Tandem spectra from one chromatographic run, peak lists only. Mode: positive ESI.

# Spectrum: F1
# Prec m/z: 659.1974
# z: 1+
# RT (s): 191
m/e | abundance
315.0504 | 7
316.0607 | 2
329.0656 | 9
331.0452 | 5
331.0810 | 100
332.0840 | 24
497.1510 | 24
498.1527 | 7

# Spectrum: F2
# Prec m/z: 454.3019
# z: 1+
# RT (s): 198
m/e | abundance
85.0296 | 4
89.0611 | 5
100.9106 | 3
114.0926 | 3
125.0973 | 4
186.0554 | 3
186.1137 | 3
215.1279 | 100
216.1348 | 17
259.1575 | 11
303.1851 | 10
362.2864 | 3
375.8472 | 3
379.8528 | 3
391.2324 | 29
392.2416 | 12
454.3079 | 6

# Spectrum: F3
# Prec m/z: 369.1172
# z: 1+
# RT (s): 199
m/e | abundance
81.0348 | 3
85.0298 | 2
91.0555 | 3
102.0925 | 3
119.0509 | 10
123.1179 | 3
127.0399 | 3
143.0951 | 2
147.0460 | 14
167.0726 | 3
175.0391 | 51
176.0445 | 3
177.0574 | 3
200.0763 | 2
202.1094 | 2
207.0650 | 100
208.0723 | 17
351.1075 | 3

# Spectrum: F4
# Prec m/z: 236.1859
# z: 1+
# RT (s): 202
m/e | abundance
81.0710 | 3
90.9782 | 2
93.0712 | 3
95.0512 | 2
96.0227 | 8
119.0870 | 3
121.0664 | 3
123.1185 | 6
130.0880 | 10
136.0524 | 54
137.0584 | 3
138.0512 | 20
142.1226 | 100
143.1281 | 8
149.0609 | 3
159.1191 | 9
163.0766 | 2
177.1287 | 2
181.0871 | 3
213.9259 | 8
219.1403 | 3

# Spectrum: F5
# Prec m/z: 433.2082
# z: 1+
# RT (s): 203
m/e | abundance
83.0505 | 8
87.0453 | 3
89.0610 | 3
111.0444 | 16
113.0610 | 2
123.1183 | 2
127.0771 | 6
129.0559 | 5
155.0703 | 100
156.0738 | 13
173.0811 | 22
199.0986 | 2
202.1102 | 5
217.1072 | 17
303.0535 | 2
389.1882 | 8
433.2071 | 34

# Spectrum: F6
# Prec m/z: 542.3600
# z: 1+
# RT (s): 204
m/e | abundance
89.0612 | 16
99.0453 | 2
125.0975 | 3
133.0876 | 12
209.1867 | 2
215.1278 | 100
216.1347 | 14
258.7677 | 2
259.1584 | 13
302.9104 | 2
303.1855 | 13
304.1893 | 2
347.2120 | 8
391.2365 | 2
479.2861 | 17
480.2921 | 4
489.9325 | 2
542.3611 | 13

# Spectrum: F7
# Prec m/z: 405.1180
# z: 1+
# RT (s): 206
m/e | abundance
93.0710 | 3
107.0870 | 2
123.1183 | 2
155.0722 | 5
202.1099 | 5
315.0491 | 16
316.0561 | 10
331.0457 | 5
331.0813 | 100
332.0842 | 26
389.1848 | 2
405.1180 | 57

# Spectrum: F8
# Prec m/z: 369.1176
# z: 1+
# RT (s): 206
m/e | abundance
81.0713 | 3
91.0556 | 3
119.0508 | 10
123.0817 | 2
123.1181 | 8
127.0403 | 2
147.0461 | 14
175.0416 | 49
176.0442 | 4
202.1091 | 2
207.0651 | 100
208.0718 | 15

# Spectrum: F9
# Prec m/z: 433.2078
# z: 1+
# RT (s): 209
m/e | abundance
81.0714 | 6
83.0506 | 8
87.0453 | 2
95.0869 | 5
101.0608 | 4
111.0458 | 12
123.1180 | 3
127.0770 | 7
129.0560 | 4
138.0222 | 13
155.0703 | 100
156.0760 | 10
161.1350 | 7
173.0810 | 21
217.1073 | 17
303.0548 | 3
331.0871 | 6
389.1800 | 12
433.2073 | 40

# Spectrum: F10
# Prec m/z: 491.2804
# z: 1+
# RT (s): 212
m/e | abundance
81.0711 | 9
89.0613 | 6
92.0177 | 10
93.0713 | 5
95.0871 | 20
97.1027 | 6
112.0411 | 6
119.0869 | 7
130.0502 | 88
133.0663 | 6
145.0629 | 6
161.1347 | 27
177.0329 | 33
178.0170 | 50
179.1447 | 18
195.0436 | 100
196.0477 | 6
265.0891 | 6
303.0559 | 23
331.0850 | 6
439.7698 | 5
471.6668 | 6

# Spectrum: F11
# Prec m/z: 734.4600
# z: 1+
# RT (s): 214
m/e | abundance
81.0709 | 2
89.0603 | 34
107.0866 | 3
125.0974 | 8
133.0862 | 19
177.1148 | 3
197.1202 | 2
215.1279 | 100
216.1348 | 13
237.8740 | 2
259.1547 | 16
302.0889 | 2
303.1853 | 11
308.8865 | 2
347.2102 | 3
391.2393 | 2

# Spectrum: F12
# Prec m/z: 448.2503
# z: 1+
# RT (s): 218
m/e | abundance
80.0390 | 7
81.0713 | 36
83.0500 | 7
85.0295 | 9
104.9939 | 37
109.1030 | 7
111.0456 | 9
121.1032 | 6
144.9888 | 8
149.0618 | 26
150.0650 | 7
155.0705 | 89
173.0829 | 9
185.0432 | 6
202.1113 | 6
217.1097 | 12
287.0602 | 96
321.1731 | 30
322.1758 | 25
361.1619 | 12
362.1694 | 8
433.2058 | 100

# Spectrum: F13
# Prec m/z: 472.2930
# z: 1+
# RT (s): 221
m/e | abundance
81.0714 | 18
84.0824 | 11
95.0870 | 5
99.0457 | 10
101.0249 | 18
102.0929 | 16
115.0403 | 5
123.1170 | 54
124.1216 | 4
127.0401 | 4
145.0516 | 11
159.0652 | 20
162.0784 | 3
201.1150 | 13
202.1110 | 18
216.1231 | 100
217.1300 | 14
258.1705 | 77
259.1779 | 11
331.1950 | 4
371.2240 | 11
472.2938 | 58

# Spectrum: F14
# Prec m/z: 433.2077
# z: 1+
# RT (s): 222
m/e | abundance
83.0499 | 8
89.0610 | 2
99.0456 | 2
101.0613 | 6
111.0457 | 12
113.0611 | 2
121.0769 | 2
123.1182 | 2
127.0767 | 4
129.0558 | 2
155.0703 | 100
156.0760 | 11
173.0809 | 20
202.1099 | 2
217.1069 | 15
389.1806 | 8
433.2078 | 37

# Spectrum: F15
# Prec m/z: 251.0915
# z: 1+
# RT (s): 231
m/e | abundance
87.0456 | 2
97.0664 | 3
107.0868 | 2
109.1027 | 4
117.0351 | 4
145.0304 | 52
145.1035 | 2
146.0336 | 3
177.0547 | 100
178.0606 | 15
217.1103 | 3
240.0211 | 2
251.0912 | 84

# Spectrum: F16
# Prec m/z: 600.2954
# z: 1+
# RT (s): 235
m/e | abundance
81.0712 | 5
89.0609 | 5
93.0710 | 6
95.0869 | 4
133.0872 | 5
147.1181 | 6
168.0863 | 7
231.0458 | 5
242.1253 | 15
270.1075 | 15
271.1169 | 6
275.2046 | 7
282.1574 | 26
344.1448 | 11
350.2206 | 5
368.2288 | 6
384.1792 | 22
385.1816 | 5
453.2416 | 100
454.2444 | 38
455.2420 | 5
600.3039 | 4

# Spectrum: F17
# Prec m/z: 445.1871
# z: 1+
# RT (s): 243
m/e | abundance
83.0503 | 4
85.0295 | 3
91.0554 | 2
105.0716 | 2
107.0868 | 5
111.0449 | 4
119.0858 | 100
120.0905 | 8
129.0563 | 7
131.0508 | 2
133.0649 | 97
135.0823 | 7
147.0459 | 3
147.0671 | 7
149.0600 | 11
165.0565 | 3
177.0562 | 3
191.0852 | 3
279.1253 | 3
345.1927 | 3

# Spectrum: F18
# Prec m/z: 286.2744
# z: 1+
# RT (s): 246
m/e | abundance
81.0711 | 8
88.0845 | 4
95.0869 | 9
101.0614 | 27
109.1024 | 6
133.8818 | 4
140.0248 | 4
158.1922 | 9
175.0156 | 100
186.2245 | 29
202.1093 | 6
231.0818 | 21
240.2344 | 8
256.1606 | 5

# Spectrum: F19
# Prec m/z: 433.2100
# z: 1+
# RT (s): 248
m/e | abundance
83.0506 | 9
87.0453 | 2
111.0458 | 15
123.1183 | 2
127.0774 | 5
129.0560 | 3
147.0459 | 6
155.0702 | 100
156.0739 | 11
173.0834 | 19
177.0566 | 2
217.1072 | 16
389.1792 | 9
433.2071 | 33

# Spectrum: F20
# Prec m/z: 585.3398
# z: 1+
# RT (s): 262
m/e | abundance
75.9159 | 5
81.0713 | 8
83.9878 | 5
88.9811 | 5
102.0932 | 7
114.9670 | 4
115.0403 | 6
123.1187 | 36
127.0019 | 5
159.0674 | 25
174.7859 | 6
182.8405 | 5
184.0755 | 11
202.1090 | 14
216.1267 | 100
217.1286 | 19
324.2224 | 8
371.2238 | 10
585.3391 | 44

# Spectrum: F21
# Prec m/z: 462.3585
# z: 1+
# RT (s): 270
m/e | abundance
81.0713 | 3
84.0820 | 2
85.0658 | 6
102.0928 | 7
123.1184 | 4
133.0666 | 9
149.0604 | 2
184.1717 | 2
210.1147 | 3
219.1747 | 24
220.1813 | 7
237.8475 | 2
266.1799 | 16
306.2114 | 2
322.2407 | 2
362.2686 | 55
363.2721 | 18
364.2817 | 2
397.0155 | 2
449.5327 | 2
457.7847 | 2
462.3576 | 100

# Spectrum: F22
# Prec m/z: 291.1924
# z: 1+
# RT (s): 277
m/e | abundance
81.0712 | 12
83.0867 | 5
87.0446 | 71
90.9779 | 3
93.0710 | 5
93.8578 | 3
95.0504 | 6
95.0870 | 6
101.0613 | 35
105.0714 | 5
107.0875 | 5
113.0615 | 26
119.0867 | 5
121.1028 | 6
133.1025 | 4
149.0969 | 3
172.0969 | 100
173.1018 | 6
186.1154 | 84
215.0925 | 4
249.1889 | 4
275.2047 | 14

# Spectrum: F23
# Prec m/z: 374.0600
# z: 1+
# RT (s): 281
m/e | abundance
75.9899 | 4
87.0452 | 6
98.9847 | 100
117.0134 | 4
118.1096 | 5
125.0969 | 5
174.9947 | 19
176.9919 | 24
253.0012 | 7
343.0859 | 23
344.0884 | 9

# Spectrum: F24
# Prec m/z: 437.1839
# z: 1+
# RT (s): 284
m/e | abundance
81.0711 | 32
85.0296 | 32
99.0818 | 14
102.0213 | 15
123.1176 | 18
149.0254 | 88
157.0847 | 27
176.1741 | 18
209.9663 | 15
242.0241 | 15
270.1933 | 18
273.0196 | 15
288.0085 | 16
337.1443 | 30
391.1529 | 100
392.1529 | 24
414.1734 | 22

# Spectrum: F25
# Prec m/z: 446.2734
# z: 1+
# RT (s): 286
m/e | abundance
123.1184 | 2
129.0557 | 3
133.0649 | 100
180.0405 | 2
202.1109 | 2
230.2515 | 12
297.1389 | 13
423.1203 | 8
438.1907 | 2

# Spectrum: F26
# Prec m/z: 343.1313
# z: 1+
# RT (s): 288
m/e | abundance
81.0711 | 4
85.0298 | 16
87.0454 | 8
95.0873 | 3
109.1027 | 3
111.0460 | 2
111.0818 | 2
123.1186 | 2
130.0516 | 5
141.8722 | 2
143.0958 | 2
144.1029 | 2
147.0776 | 3
161.1342 | 2
217.2407 | 2
240.2319 | 29
241.2383 | 4
270.7136 | 2
313.1118 | 3
343.1315 | 100

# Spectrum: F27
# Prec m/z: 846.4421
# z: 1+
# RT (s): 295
m/e | abundance
107.0868 | 5
119.0858 | 100
120.0903 | 6
135.0824 | 21
184.0746 | 5
255.3163 | 4
276.0951 | 3
281.1396 | 8
415.2188 | 22
437.1989 | 7
735.0940 | 4

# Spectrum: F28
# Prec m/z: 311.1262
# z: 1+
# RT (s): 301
m/e | abundance
81.0712 | 19
85.0663 | 11
93.0712 | 13
95.0861 | 24
97.1024 | 6
107.0868 | 9
109.1027 | 12
112.0773 | 14
121.1029 | 6
127.1119 | 100
142.9386 | 78
149.0235 | 22
155.1430 | 50
158.1918 | 7
169.0675 | 18
186.2242 | 12
227.0702 | 23
268.2634 | 35
293.2154 | 17
295.1745 | 14
295.2296 | 9
311.1261 | 82

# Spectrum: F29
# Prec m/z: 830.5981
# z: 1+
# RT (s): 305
m/e | abundance
184.0760 | 4
242.2479 | 9
263.2366 | 5
280.2635 | 19
281.2707 | 3
298.2260 | 3
298.2739 | 100
299.2773 | 20
316.2846 | 9
447.3566 | 4

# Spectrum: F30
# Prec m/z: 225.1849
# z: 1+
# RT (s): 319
m/e | abundance
81.0715 | 25
83.0872 | 100
85.0301 | 50
85.0665 | 10
93.0707 | 11
95.0872 | 39
97.0665 | 19
97.1030 | 16
99.0459 | 18
105.0353 | 12
109.1030 | 33
113.0617 | 26
119.0510 | 29
121.1032 | 11
123.1189 | 22
127.0774 | 12
129.1296 | 11
133.0670 | 11
135.1190 | 12
179.1824 | 14
191.1798 | 10
207.1781 | 23

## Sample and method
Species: Zea mays
Acquired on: Q-Exactive
Study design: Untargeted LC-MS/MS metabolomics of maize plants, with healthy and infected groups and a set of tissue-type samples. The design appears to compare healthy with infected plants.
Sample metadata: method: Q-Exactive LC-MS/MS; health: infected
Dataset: 3D-Maize I
Accession: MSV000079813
